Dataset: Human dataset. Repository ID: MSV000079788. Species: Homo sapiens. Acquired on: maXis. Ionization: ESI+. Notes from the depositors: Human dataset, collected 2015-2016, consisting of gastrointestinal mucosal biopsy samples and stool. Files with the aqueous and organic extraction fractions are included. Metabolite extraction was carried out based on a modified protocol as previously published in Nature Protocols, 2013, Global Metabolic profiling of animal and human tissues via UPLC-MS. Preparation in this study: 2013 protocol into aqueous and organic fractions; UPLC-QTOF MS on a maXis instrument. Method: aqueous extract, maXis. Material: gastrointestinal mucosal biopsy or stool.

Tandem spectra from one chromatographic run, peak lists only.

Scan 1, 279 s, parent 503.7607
peak_mz | intensity %
--- | ---
110.0669 | 15
115.0809 | 14
120.0765 | 23
127.0809 | 36
129.0957 | 100
145.0925 | 17
152.0511 | 30
155.0738 | 40
159.0704 | 19
159.1019 | 18
169.0882 | 18
169.1246 | 50
170.1288 | 15
171.1025 | 17
175.1104 | 45
185.1170 | 14
187.0953 | 14
189.0763 | 14
197.1150 | 20
198.0819 | 14
212.0925 | 16
212.1270 | 13
216.1223 | 34
217.0731 | 56
226.1401 | 15
230.1393 | 24
240.0858 | 15
252.0847 | 15
284.1464 | 34
287.1219 | 13
294.1696 | 13
304.1446 | 13
327.1469 | 15
330.1512 | 28
353.2037 | 12
413.1826 | 21

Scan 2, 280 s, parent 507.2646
peak_mz | intensity %
--- | ---
102.0491 | 24
120.0738 | 48
126.0471 | 19
127.0809 | 60
129.0950 | 100
147.1035 | 21
155.0741 | 51
156.0720 | 18
169.1262 | 93
170.1271 | 25
171.1022 | 19
173.0812 | 31
175.1091 | 67
184.0950 | 20
187.0985 | 28
189.0770 | 25
195.0757 | 19
197.1148 | 18
201.1111 | 22
212.1268 | 27
216.1247 | 20
217.0713 | 34
227.0908 | 40
228.1229 | 19
230.1352 | 37
240.1235 | 24
242.1387 | 28
243.1199 | 24
258.1271 | 20
288.1222 | 20
304.1513 | 22
330.1543 | 24
367.1801 | 23
395.1711 | 24
413.1836 | 41
432.2375 | 20

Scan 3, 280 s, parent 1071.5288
peak_mz | intensity %
--- | ---
102.0528 | 6
120.0634 | 9
129.1003 | 3
136.0723 | 22
201.1188 | 4
223.0692 | 7
230.1451 | 4
231.0925 | 11
235.1378 | 9
241.0744 | 4
248.1556 | 11
251.1141 | 5
259.0858 | 12
279.1079 | 13
280.1113 | 4
282.1371 | 4
300.1462 | 5
330.1726 | 5
348.1300 | 4
349.1972 | 3
366.1414 | 4
381.1539 | 4
392.1899 | 6
404.1316 | 5
428.2401 | 12
446.2501 | 72
447.2526 | 15
448.2528 | 4
461.2085 | 10
462.2094 | 4
475.2070 | 4
479.2196 | 6
593.3137 | 8
608.2770 | 4
680.3438 | 6
1071.5292 | 100

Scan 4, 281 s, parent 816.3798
peak_mz | intensity %
--- | ---
102.0522 | 11
129.0993 | 5
144.0617 | 5
172.0555 | 31
185.1227 | 8
195.0675 | 5
213.0852 | 4
215.1305 | 6
231.0925 | 9
241.0765 | 8
243.1304 | 5
259.0851 | 43
260.0883 | 4
301.0964 | 51
302.0966 | 7
314.1641 | 5
326.1641 | 5
354.1592 | 5
372.1659 | 7
387.2498 | 5
402.1421 | 7
412.1280 | 6
430.1345 | 100
431.1385 | 19
432.1381 | 5
497.2103 | 4
515.2196 | 4
543.2161 | 47
544.2167 | 15
545.2205 | 5
596.2325 | 4
614.2492 | 33
615.2570 | 12
616.2530 | 5
685.2872 | 9
686.2914 | 4

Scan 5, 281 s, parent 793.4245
peak_mz | intensity %
--- | ---
120.0768 | 59
129.0990 | 100
130.0611 | 32
132.0962 | 24
136.0706 | 31
141.0982 | 27
159.0870 | 26
173.0885 | 24
173.1271 | 26
174.0549 | 22
187.1030 | 27
199.0677 | 23
201.1186 | 31
204.0788 | 22
207.1052 | 23
209.0824 | 21
215.1368 | 32
221.1281 | 21
226.1461 | 29
227.0998 | 32
243.1333 | 24
256.1208 | 23
256.1544 | 31
257.1201 | 21
260.1438 | 22
282.1739 | 22
315.1124 | 21
326.1492 | 26
351.1740 | 23
363.1531 | 36
384.1916 | 32
469.2707 | 21
516.7239 | 23
635.3141 | 24
690.3303 | 21
790.8226 | 23

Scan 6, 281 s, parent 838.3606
peak_mz | intensity %
--- | ---
98.0572 | 7
102.0523 | 13
110.0685 | 10
120.0766 | 10
129.0983 | 12
136.0721 | 14
147.0712 | 6
155.0767 | 6
156.0809 | 8
159.0742 | 8
181.0600 | 9
188.0740 | 8
199.1018 | 9
201.1191 | 6
202.1201 | 7
203.1329 | 6
212.1074 | 8
226.1083 | 8
226.1596 | 6
228.1324 | 12
240.0910 | 7
242.1307 | 9
259.0859 | 10
270.1020 | 6
279.0939 | 7
286.2038 | 8
317.1499 | 7
324.1467 | 6
326.1634 | 6
409.2346 | 9
509.2726 | 7
543.2040 | 7
667.3134 | 9
725.2802 | 13
726.2794 | 6
838.3594 | 100

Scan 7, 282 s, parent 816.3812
peak_mz | intensity %
--- | ---
102.0523 | 10
110.0679 | 9
120.0771 | 9
129.0992 | 19
136.0736 | 7
144.0628 | 9
167.1150 | 7
172.0574 | 35
199.1045 | 11
200.1030 | 7
203.1328 | 7
213.0833 | 11
229.0940 | 6
231.0916 | 8
241.0769 | 14
259.0866 | 63
260.0864 | 7
301.0962 | 55
301.1484 | 8
314.1647 | 6
318.1586 | 25
319.1609 | 20
330.1742 | 16
348.1841 | 7
412.1252 | 6
430.1335 | 100
431.1359 | 20
432.1447 | 6
465.2254 | 6
543.2178 | 38
543.2775 | 6
544.2193 | 10
614.2545 | 39
615.2593 | 11
685.2827 | 8
733.3580 | 7

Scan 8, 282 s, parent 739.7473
peak_mz | intensity %
--- | ---
102.0517 | 26
110.0677 | 29
120.0767 | 26
129.0999 | 60
136.0701 | 15
153.0999 | 20
159.0895 | 24
167.0780 | 18
169.1343 | 26
171.1117 | 17
199.1761 | 15
201.1018 | 26
211.1382 | 23
213.0864 | 16
226.1164 | 15
226.1502 | 38
227.1000 | 17
229.0955 | 31
240.1255 | 32
256.1579 | 38
272.1174 | 24
275.1623 | 20
294.1752 | 21
326.1730 | 16
328.1608 | 52
344.1715 | 15
355.1922 | 22
357.2079 | 15
427.2314 | 17
440.2377 | 22
454.2583 | 15
471.2872 | 19
526.2947 | 19
568.3315 | 100
569.3346 | 46
667.3969 | 29

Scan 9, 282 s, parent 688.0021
peak_mz | intensity %
--- | ---
104.0519 | 35
110.0690 | 34
115.0862 | 20
120.0794 | 91
126.0542 | 19
127.0841 | 33
129.0998 | 100
143.0788 | 27
147.1097 | 37
155.0785 | 41
159.0867 | 23
162.0902 | 22
167.1128 | 24
169.0966 | 20
169.1264 | 33
187.1028 | 24
195.1095 | 22
201.1231 | 22
203.0629 | 19
207.1082 | 54
213.0838 | 30
215.1340 | 20
217.0909 | 46
226.1116 | 20
228.1279 | 19
235.1033 | 74
244.1596 | 99
245.1628 | 23
284.1143 | 21
302.1456 | 20
319.1622 | 23
392.6994 | 18
419.2301 | 25
427.1917 | 20
564.2542 | 21
566.6152 | 23

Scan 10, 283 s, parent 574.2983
peak_mz | intensity %
--- | ---
110.0687 | 66
120.0765 | 19
127.0844 | 30
129.1000 | 100
130.0617 | 21
130.0830 | 18
131.0783 | 20
136.0721 | 18
142.0631 | 16
143.0782 | 18
147.1090 | 24
155.0787 | 33
159.0869 | 95
166.0571 | 39
169.0923 | 15
169.1301 | 48
173.1244 | 20
183.1451 | 17
186.1192 | 21
187.1027 | 17
197.1254 | 19
198.0829 | 24
201.1212 | 20
209.1349 | 18
214.1079 | 22
217.0790 | 20
226.1511 | 24
227.0971 | 19
237.1275 | 56
251.1440 | 18
305.1730 | 16
316.1389 | 16
330.1581 | 28
350.2092 | 24
413.2004 | 20
546.3141 | 16

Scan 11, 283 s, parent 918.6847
peak_mz | intensity %
--- | ---
102.0525 | 19
120.0632 | 32
129.0629 | 6
129.0989 | 5
130.0459 | 7
136.0726 | 100
137.0754 | 11
143.1137 | 23
157.0910 | 7
167.0777 | 10
171.0731 | 23
171.1074 | 12
183.1450 | 9
195.0712 | 14
201.0812 | 6
205.0596 | 11
211.1406 | 6
213.0818 | 9
216.1314 | 6
223.0683 | 24
231.0915 | 26
235.1380 | 26
236.1423 | 8
241.0768 | 17
259.0865 | 22
260.0893 | 6
263.1297 | 8
265.1115 | 7
339.1932 | 6
376.1435 | 6
404.1369 | 18
405.1349 | 8
422.1505 | 9
475.2115 | 14
503.2081 | 7
560.2148 | 6

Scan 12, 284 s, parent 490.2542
peak_mz | intensity %
--- | ---
110.0642 | 9
118.0812 | 18
120.0759 | 28
128.1011 | 11
129.0970 | 47
136.0768 | 8
153.0945 | 8
157.1246 | 8
159.0767 | 9
159.1046 | 26
173.1202 | 100
174.1252 | 11
185.1203 | 8
187.0998 | 9
197.1550 | 7
201.1123 | 22
205.1073 | 36
209.0834 | 10
223.1432 | 6
226.1090 | 27
228.1223 | 6
229.1095 | 6
231.1408 | 7
233.1536 | 15
235.1035 | 9
241.1206 | 10
244.1184 | 29
261.1454 | 12
262.1307 | 6
282.1473 | 6
298.1330 | 6
304.1548 | 10
339.1950 | 6
363.1835 | 7
373.1727 | 11
391.1774 | 9

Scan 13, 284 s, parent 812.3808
peak_mz | intensity %
--- | ---
110.0662 | 14
120.0767 | 36
129.0954 | 22
136.0710 | 9
155.0704 | 10
169.1239 | 13
171.1072 | 28
173.1173 | 12
181.0898 | 9
185.0866 | 11
187.0984 | 10
199.0978 | 36
200.1024 | 15
201.1147 | 9
207.1025 | 21
215.1262 | 13
217.1279 | 12
221.1001 | 17
230.0976 | 10
233.1545 | 30
245.1150 | 14
261.1479 | 47
282.1330 | 14
283.1285 | 10
300.1437 | 20
318.1509 | 100
319.1501 | 22
330.1674 | 36
331.1696 | 11
335.1938 | 9
348.1771 | 19
449.2308 | 14
465.2144 | 15
477.2246 | 19
497.2644 | 9
812.3811 | 23

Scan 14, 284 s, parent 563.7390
peak_mz | intensity %
--- | ---
101.0659 | 5
110.0661 | 23
120.0760 | 17
129.0957 | 6
136.0696 | 37
137.0717 | 8
162.0930 | 4
166.0536 | 11
174.0831 | 5
176.0970 | 4
185.0845 | 3
192.0935 | 13
193.0898 | 7
201.1137 | 9
207.1131 | 13
212.1050 | 8
217.1223 | 6
219.1196 | 3
235.1085 | 32
236.1091 | 6
237.1127 | 100
238.1159 | 15
257.1267 | 10
263.0911 | 6
265.1075 | 13
283.1323 | 6
284.1336 | 4
285.1216 | 17
286.1262 | 4
364.1625 | 5
382.1324 | 8
382.1693 | 17
383.1703 | 3
400.1411 | 14
497.1898 | 17
513.2223 | 4

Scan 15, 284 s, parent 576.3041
peak_mz | intensity %
--- | ---
110.0660 | 39
120.0757 | 39
127.0807 | 24
129.0970 | 100
130.0829 | 27
136.0695 | 23
155.0777 | 16
157.1251 | 17
159.0819 | 21
166.0542 | 18
169.1235 | 43
183.1063 | 32
185.1186 | 32
186.1187 | 20
187.0974 | 17
187.1325 | 15
197.0843 | 17
197.1208 | 29
199.0980 | 18
201.1163 | 35
207.1068 | 17
213.0790 | 23
214.1111 | 16
223.1455 | 18
226.1389 | 24
229.1088 | 20
234.1350 | 20
237.1136 | 24
251.1379 | 21
258.1010 | 16
300.1482 | 19
330.1562 | 22
340.1720 | 19
355.1313 | 15
437.1940 | 17
526.2695 | 16

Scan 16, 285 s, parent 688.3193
peak_mz | intensity %
--- | ---
102.0500 | 26
104.0472 | 25
110.0677 | 39
120.0755 | 100
129.0627 | 25
129.0957 | 94
130.1000 | 43
136.0725 | 44
141.0614 | 46
143.1083 | 24
147.0686 | 35
155.0755 | 38
159.0864 | 56
169.1252 | 33
185.0815 | 30
186.1168 | 31
187.0992 | 43
191.1084 | 28
199.0997 | 29
200.0941 | 41
200.1284 | 29
201.0738 | 29
201.1149 | 47
207.1023 | 28
217.0829 | 30
226.1458 | 27
229.1120 | 32
230.1064 | 36
268.1204 | 25
286.1271 | 31
299.1579 | 36
330.1230 | 27
397.2016 | 26
443.2182 | 29
571.2561 | 25
582.2398 | 31

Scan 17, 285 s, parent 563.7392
peak_mz | intensity %
--- | ---
101.0663 | 6
110.0670 | 27
120.0747 | 15
129.0972 | 7
135.0613 | 3
136.0690 | 30
138.0604 | 3
166.0530 | 11
174.0833 | 8
176.0965 | 4
192.0928 | 12
193.0886 | 8
207.1158 | 12
212.1053 | 5
219.1021 | 4
226.1462 | 3
235.1083 | 36
236.1123 | 5
237.1129 | 100
238.1158 | 14
257.1251 | 11
265.1067 | 10
266.1071 | 3
283.1304 | 5
285.1210 | 9
338.1800 | 3
364.1609 | 8
382.1393 | 5
382.1710 | 11
383.1698 | 4
400.1422 | 15
401.1492 | 6
428.1328 | 5
485.2244 | 4
497.1914 | 17
498.1950 | 5

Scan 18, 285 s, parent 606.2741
peak_mz | intensity %
--- | ---
110.0657 | 100
120.0754 | 77
129.0963 | 84
136.0701 | 51
137.0715 | 12
155.0763 | 12
166.0530 | 34
195.0781 | 14
197.0912 | 12
200.0942 | 11
201.1135 | 14
207.1163 | 15
217.0940 | 11
225.0864 | 11
228.1585 | 11
231.1360 | 12
235.1077 | 55
236.1113 | 12
237.1115 | 78
238.1166 | 14
257.1273 | 14
265.1039 | 25
267.1686 | 10
283.1346 | 13
285.1219 | 18
382.1339 | 11
382.1723 | 12
397.6585 | 11
400.1433 | 18
441.1844 | 13
489.6986 | 11
497.1947 | 20
540.7115 | 11
582.2504 | 22
583.2558 | 10
600.2582 | 13

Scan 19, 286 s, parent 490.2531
peak_mz | intensity %
--- | ---
110.0680 | 45
112.0848 | 26
118.0826 | 35
120.0748 | 53
129.0975 | 97
130.0933 | 24
136.0692 | 27
143.1062 | 24
155.1075 | 27
159.0849 | 28
159.1042 | 28
166.0723 | 21
173.1203 | 100
175.1108 | 25
184.0995 | 21
185.0838 | 23
187.0979 | 40
195.0738 | 22
195.1043 | 22
201.1122 | 51
205.1093 | 74
207.1097 | 29
213.0747 | 24
226.1049 | 35
226.1471 | 32
227.0980 | 25
229.1434 | 36
244.1191 | 30
261.1501 | 27
304.1576 | 21
307.1729 | 23
313.1638 | 23
382.1534 | 21
392.1805 | 22
399.1555 | 22
486.2487 | 27

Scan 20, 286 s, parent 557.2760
peak_mz | intensity %
--- | ---
110.0672 | 47
120.0749 | 100
129.0957 | 39
130.0786 | 21
136.0723 | 21
147.1047 | 26
159.0833 | 23
171.1052 | 26
178.1293 | 15
181.1018 | 16
183.1440 | 15
185.1566 | 44
187.0637 | 13
187.0976 | 16
191.1095 | 21
197.1198 | 18
197.1594 | 15
199.1717 | 14
201.0754 | 18
201.1150 | 25
209.0915 | 19
213.0744 | 14
226.1088 | 20
227.1612 | 13
228.1259 | 17
229.0710 | 16
229.1060 | 14
244.1542 | 35
251.1368 | 20
260.1815 | 17
272.1101 | 16
343.1819 | 13
370.2020 | 17
371.2195 | 17
480.2021 | 13
489.2448 | 17

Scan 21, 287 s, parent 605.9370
peak_mz | intensity %
--- | ---
101.0662 | 11
110.0662 | 100
111.0707 | 8
120.0753 | 45
129.0958 | 58
136.0690 | 46
138.0577 | 7
166.0538 | 18
167.1111 | 7
183.1010 | 8
186.1167 | 7
195.0774 | 10
200.0918 | 9
201.1140 | 11
207.1140 | 18
225.0885 | 9
226.1462 | 6
231.1379 | 8
235.1068 | 39
236.1111 | 8
237.1116 | 47
247.0928 | 7
257.1287 | 15
264.0937 | 7
265.1057 | 14
282.1035 | 12
283.1264 | 9
285.1198 | 10
382.1645 | 8
400.1412 | 11
425.1953 | 7
441.6693 | 7
481.1959 | 8
497.1901 | 13
541.2155 | 6
600.2491 | 10

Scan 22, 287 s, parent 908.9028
peak_mz | intensity %
--- | ---
104.0504 | 20
110.0669 | 37
120.0740 | 28
129.0953 | 57
143.1071 | 25
169.0886 | 37
171.1044 | 30
173.1214 | 24
189.0759 | 20
199.0938 | 22
203.0892 | 19
207.1104 | 24
213.0739 | 19
217.1245 | 22
231.1384 | 25
235.1073 | 35
237.1126 | 31
245.1234 | 28
252.1183 | 24
284.1401 | 19
302.1187 | 20
312.1396 | 21
313.1970 | 19
322.1320 | 20
346.1652 | 18
446.1875 | 21
482.2288 | 20
497.1860 | 19
535.2428 | 24
589.2565 | 22
675.8369 | 21
735.8313 | 19
753.3043 | 25
886.4019 | 18
899.4009 | 26
908.9030 | 100

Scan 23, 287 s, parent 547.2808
peak_mz | intensity %
--- | ---
110.0658 | 27
120.0740 | 54
129.0961 | 100
130.0603 | 19
141.0943 | 19
143.0739 | 32
145.0915 | 17
155.1072 | 17
156.0925 | 17
159.0844 | 55
160.0848 | 20
166.0537 | 42
169.0882 | 16
170.0517 | 24
173.1198 | 28
174.1239 | 14
183.1008 | 41
185.0836 | 44
186.1141 | 35
191.0767 | 18
199.0971 | 23
200.1268 | 14
201.1149 | 85
209.1278 | 25
213.0760 | 54
237.1222 | 47
251.1358 | 17
267.1726 | 14
283.1329 | 15
283.1617 | 19
343.1417 | 16
344.1257 | 16
350.1998 | 34
441.1779 | 25
451.2456 | 17
516.2930 | 15

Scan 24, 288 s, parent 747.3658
peak_mz | intensity %
--- | ---
102.0474 | 32
110.0661 | 73
120.0752 | 90
121.0774 | 39
129.0965 | 100
136.0667 | 44
141.0956 | 89
156.0697 | 34
169.0869 | 61
169.1251 | 49
171.1043 | 39
172.1029 | 42
181.0904 | 39
184.1011 | 34
185.0803 | 55
187.0607 | 39
200.1293 | 68
201.1136 | 64
205.0899 | 32
240.1201 | 32
244.1207 | 41
256.1500 | 37
286.1573 | 32
298.1423 | 34
315.1878 | 32
331.1496 | 31
382.1328 | 34
412.1953 | 32
415.2106 | 37
426.2183 | 41
430.2055 | 31
440.1900 | 34
513.2125 | 36
543.2849 | 57
544.2909 | 39
655.2917 | 32

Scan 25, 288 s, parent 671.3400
peak_mz | intensity %
--- | ---
110.0646 | 24
115.0853 | 26
120.0753 | 40
126.0482 | 32
127.0834 | 18
129.0968 | 100
132.0730 | 20
136.0696 | 30
143.1129 | 19
155.0752 | 25
159.0827 | 49
169.1271 | 18
171.0771 | 20
171.1071 | 36
173.1193 | 18
183.1420 | 21
185.0805 | 22
187.0993 | 28
187.1338 | 34
195.1012 | 19
199.1707 | 19
200.1285 | 25
201.1115 | 35
212.0949 | 25
213.0763 | 40
215.1228 | 25
226.1072 | 25
226.1443 | 32
227.1644 | 42
230.1385 | 18
240.0876 | 30
251.1358 | 20
252.1237 | 29
256.1547 | 22
353.1737 | 18
586.7716 | 19

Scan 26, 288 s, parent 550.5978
peak_mz | intensity %
--- | ---
110.0654 | 27
120.0747 | 100
127.0794 | 31
129.0951 | 44
130.0797 | 39
133.0539 | 15
141.0961 | 17
147.1068 | 31
155.0724 | 30
155.1096 | 13
159.0848 | 14
169.0891 | 27
173.1194 | 51
175.0767 | 14
176.0976 | 19
185.0814 | 14
186.1149 | 15
197.0804 | 22
199.0788 | 13
201.1131 | 40
213.0771 | 19
214.1064 | 31
215.1104 | 13
216.0876 | 14
221.1160 | 21
231.1016 | 16
234.1094 | 40
244.0804 | 19
249.1078 | 13
262.1261 | 32
300.1160 | 13
345.1373 | 14
393.1553 | 27
444.1958 | 13
513.2518 | 13
545.2657 | 18

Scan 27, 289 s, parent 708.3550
peak_mz | intensity %
--- | ---
104.0472 | 13
110.0657 | 42
120.0746 | 60
129.0954 | 41
132.0935 | 11
136.0687 | 17
166.0518 | 21
167.0719 | 7
187.0981 | 8
203.1289 | 19
207.1135 | 9
209.0911 | 10
209.1257 | 8
212.0921 | 31
216.0882 | 9
216.1239 | 12
233.1514 | 61
234.1551 | 9
235.1046 | 26
237.1112 | 100
238.1089 | 24
240.1217 | 7
257.1239 | 8
261.1457 | 41
265.1036 | 46
270.1287 | 10
285.1224 | 8
332.1785 | 9
351.1813 | 8
352.1878 | 7
382.1673 | 8
397.1882 | 16
467.1626 | 20
497.1906 | 9
498.2255 | 8
538.1948 | 12

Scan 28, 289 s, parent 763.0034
peak_mz | intensity %
--- | ---
110.0655 | 15
120.0742 | 100
121.0772 | 17
127.0818 | 12
129.0965 | 49
130.0583 | 12
130.0996 | 12
136.0698 | 15
155.0756 | 16
173.1213 | 23
181.0889 | 16
183.1009 | 16
187.0980 | 17
189.0780 | 17
205.0872 | 15
212.0929 | 15
213.0757 | 33
226.1069 | 19
226.1417 | 35
235.0911 | 18
237.1211 | 13
249.1089 | 27
267.1354 | 82
277.1030 | 25
284.1076 | 18
285.1115 | 18
286.1271 | 14
295.1268 | 35
296.1286 | 12
320.1071 | 22
325.2024 | 15
471.3070 | 14
518.1586 | 12
558.1978 | 13
578.2795 | 15
578.7880 | 17

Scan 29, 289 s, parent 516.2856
peak_mz | intensity %
--- | ---
102.0610 | 61
110.0653 | 25
111.0647 | 18
120.0734 | 23
124.0728 | 50
127.0812 | 18
129.0592 | 15
129.0941 | 70
130.0572 | 26
131.0623 | 14
132.0916 | 18
133.0783 | 100
136.0687 | 16
146.0851 | 20
149.0698 | 21
155.0908 | 28
171.1042 | 15
173.1211 | 18
175.0685 | 17
175.1069 | 20
177.1046 | 26
187.1000 | 14
189.0696 | 14
199.1693 | 16
201.1097 | 27
217.1209 | 15
233.1543 | 15
235.1007 | 24
241.1191 | 15
249.1095 | 29
252.1223 | 15
380.2024 | 19
403.2172 | 17
416.1011 | 15
416.2361 | 18
458.0115 | 16

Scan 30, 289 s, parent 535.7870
peak_mz | intensity %
--- | ---
102.0627 | 17
110.0648 | 49
120.0739 | 100
129.0957 | 58
130.0595 | 22
133.0784 | 81
136.0683 | 19
141.0975 | 17
144.0688 | 60
166.0778 | 32
173.1196 | 21
175.0893 | 23
177.1038 | 79
178.1029 | 31
183.1010 | 21
184.0860 | 18
187.0970 | 21
188.0901 | 17
194.0824 | 20
195.0715 | 19
197.1218 | 19
199.0975 | 20
209.0924 | 27
213.0748 | 43
215.0931 | 29
219.1398 | 21
221.1246 | 16
226.1416 | 25
235.1043 | 29
237.1130 | 29
240.1239 | 19
251.1085 | 25
297.1751 | 17
301.1720 | 33
351.1405 | 23
382.1351 | 17

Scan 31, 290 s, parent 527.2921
peak_mz | intensity %
--- | ---
104.0529 | 24
110.0689 | 61
120.0784 | 89
127.0469 | 32
127.0843 | 24
129.0985 | 100
130.0428 | 20
130.0881 | 38
133.0820 | 99
136.0727 | 62
144.0730 | 32
152.0525 | 37
155.0853 | 27
159.0882 | 44
160.0930 | 22
172.0751 | 26
175.1130 | 50
177.1087 | 49
186.1213 | 25
198.1134 | 31
201.1172 | 46
211.1366 | 26
221.1330 | 40
226.1157 | 20
226.1488 | 32
229.1072 | 34
235.1031 | 24
242.1410 | 25
243.1287 | 28
251.1388 | 26
256.0996 | 21
283.1389 | 25
283.1665 | 23
367.2141 | 20
397.1230 | 25
524.2735 | 22

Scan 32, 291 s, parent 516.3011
peak_mz | intensity %
--- | ---
102.0626 | 16
110.0667 | 20
115.0872 | 16
119.0437 | 16
120.0778 | 100
121.0798 | 26
129.0971 | 51
130.0854 | 18
133.0845 | 27
136.0726 | 70
141.0963 | 18
144.0778 | 19
157.1034 | 16
158.0928 | 23
160.0929 | 17
173.1209 | 16
175.1133 | 24
178.0773 | 15
199.1066 | 16
200.1304 | 18
201.1196 | 29
206.0878 | 15
223.1029 | 71
224.0974 | 21
226.1200 | 20
233.1574 | 15
235.1007 | 20
251.0903 | 20
286.1447 | 32
287.1380 | 15
303.1697 | 21
312.1480 | 15
365.1420 | 18
383.1827 | 21
416.2443 | 58
420.2113 | 15

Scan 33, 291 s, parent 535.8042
peak_mz | intensity %
--- | ---
95.0868 | 29
104.0513 | 30
110.0685 | 59
120.0782 | 100
129.0991 | 65
130.0879 | 29
130.1036 | 29
133.0824 | 56
136.0704 | 38
141.1007 | 33
144.0725 | 25
147.1105 | 38
155.0913 | 25
158.0882 | 24
166.0845 | 37
169.0930 | 24
173.0900 | 26
174.1321 | 24
177.1052 | 25
183.1049 | 32
185.0482 | 24
187.1060 | 36
197.1218 | 29
197.1611 | 27
201.1226 | 28
206.0952 | 28
213.0801 | 50
217.0811 | 25
223.1532 | 29
237.1233 | 40
240.1265 | 24
251.1143 | 31
382.2371 | 25
409.2083 | 24
446.2495 | 24
467.1733 | 24

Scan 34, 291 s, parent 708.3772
peak_mz | intensity %
--- | ---
104.0508 | 15
110.0684 | 54
120.0781 | 36
129.1000 | 26
132.0976 | 20
136.0739 | 36
162.0973 | 10
166.0569 | 17
167.0769 | 16
186.1172 | 11
187.1036 | 9
198.0844 | 9
200.0986 | 9
203.1329 | 15
207.1151 | 12
209.0997 | 14
209.1350 | 14
212.0963 | 24
216.1277 | 10
226.1127 | 10
233.1618 | 10
235.1142 | 34
236.1171 | 9
237.1182 | 100
238.1145 | 29
240.1243 | 10
261.1515 | 11
265.1125 | 46
285.1303 | 9
308.1650 | 12
332.1880 | 10
351.1965 | 15
397.1992 | 14
467.1751 | 10
538.2140 | 11
637.2785 | 9

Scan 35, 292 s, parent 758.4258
peak_mz | intensity %
--- | ---
110.0691 | 26
120.0784 | 34
129.0996 | 100
136.0732 | 31
144.0750 | 20
172.0677 | 48
185.0899 | 36
201.1187 | 42
226.1105 | 34
226.1511 | 39
240.1295 | 29
257.1510 | 29
259.0965 | 20
272.1557 | 45
285.1484 | 72
311.1635 | 40
327.1553 | 25
337.1447 | 30
343.1891 | 27
354.1688 | 68
355.1620 | 28
372.1805 | 48
440.2541 | 24
443.2173 | 23
457.2751 | 21
467.2505 | 35
485.2543 | 20
496.2420 | 22
497.2273 | 43
511.2756 | 27
521.2581 | 24
539.2762 | 30
556.2960 | 27
610.3038 | 20
627.3382 | 21
758.4263 | 49

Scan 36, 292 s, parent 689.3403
peak_mz | intensity %
--- | ---
104.0512 | 26
110.0690 | 56
115.0839 | 13
120.0789 | 19
129.1000 | 100
132.0995 | 38
136.0725 | 26
157.1304 | 16
159.0901 | 20
167.0780 | 27
173.1251 | 14
183.1450 | 25
184.1054 | 21
187.0669 | 13
199.1053 | 14
201.1191 | 16
203.1365 | 32
209.0980 | 17
212.0984 | 41
213.0876 | 17
226.1135 | 16
227.0972 | 14
237.1281 | 16
238.1134 | 21
249.1565 | 14
258.1027 | 15
283.1328 | 16
287.1331 | 17
299.2003 | 16
351.1974 | 27
397.1997 | 35
414.2277 | 30
467.1795 | 17
538.2143 | 19
596.3331 | 24
598.3431 | 20

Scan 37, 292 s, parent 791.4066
peak_mz | intensity %
--- | ---
101.0683 | 21
102.0525 | 22
110.0693 | 17
116.0690 | 19
120.0797 | 25
127.0842 | 19
129.0997 | 56
136.0717 | 20
159.0885 | 28
166.0574 | 67
169.0936 | 19
173.1245 | 21
175.1112 | 22
185.0918 | 21
187.1375 | 18
199.1053 | 18
201.1204 | 22
209.1324 | 38
217.0823 | 18
220.1015 | 20
229.1122 | 17
237.1289 | 100
240.1306 | 25
242.1478 | 22
251.1434 | 20
328.1440 | 19
350.2102 | 38
399.2178 | 20
416.2505 | 19
427.1850 | 17
451.2627 | 27
511.2588 | 17
534.2721 | 18
571.2597 | 17
659.3387 | 39
660.3391 | 23

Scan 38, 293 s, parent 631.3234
peak_mz | intensity %
--- | ---
102.0530 | 13
110.0687 | 25
118.0830 | 11
120.0771 | 7
129.0989 | 54
130.0615 | 11
130.1022 | 8
132.0770 | 7
136.0716 | 9
159.0878 | 77
164.1113 | 9
166.0568 | 43
170.0564 | 8
183.1081 | 24
186.1195 | 24
187.1024 | 9
199.1025 | 9
209.1342 | 17
214.1130 | 14
217.0776 | 13
220.1022 | 34
223.1476 | 11
227.0960 | 15
229.1122 | 27
237.1290 | 100
238.1309 | 20
245.0706 | 13
251.1429 | 18
350.2102 | 40
352.1887 | 10
355.1672 | 7
356.1375 | 10
372.1952 | 8
451.2545 | 20
471.2571 | 10
484.2267 | 8

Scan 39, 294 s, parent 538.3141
peak_mz | intensity %
--- | ---
102.0654 | 58
110.0673 | 31
120.0780 | 27
129.0994 | 42
130.0627 | 14
132.0765 | 21
133.0822 | 100
146.0902 | 19
152.0553 | 16
155.0916 | 26
156.0720 | 13
159.0726 | 15
166.0835 | 15
173.0872 | 22
173.1238 | 17
177.1082 | 36
186.1151 | 14
201.0987 | 16
201.1184 | 18
207.1161 | 15
209.0992 | 16
212.0946 | 14
213.0816 | 14
221.1301 | 15
223.1542 | 13
240.0911 | 17
243.1292 | 18
244.1597 | 15
245.1235 | 16
249.1505 | 19
253.0912 | 12
255.1446 | 14
325.0921 | 13
362.4182 | 12
397.1875 | 13
459.2261 | 15

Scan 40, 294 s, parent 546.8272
peak_mz | intensity %
--- | ---
102.0635 | 29
103.0552 | 21
110.0690 | 54
111.0729 | 13
120.0785 | 100
121.0803 | 14
129.0991 | 81
133.0822 | 67
136.0732 | 23
144.0716 | 12
146.0596 | 13
146.0883 | 17
155.0944 | 12
167.0797 | 12
168.1052 | 16
173.1264 | 12
176.1055 | 14
177.1072 | 29
183.1097 | 14
183.1461 | 13
186.1204 | 16
200.1337 | 16
201.1174 | 20
209.0997 | 19
215.1270 | 13
221.1282 | 19
229.1511 | 21
230.0790 | 13
237.1208 | 18
251.1461 | 16
260.0786 | 14
326.2002 | 12
343.1884 | 12
352.2047 | 14
385.2017 | 13
469.3006 | 16
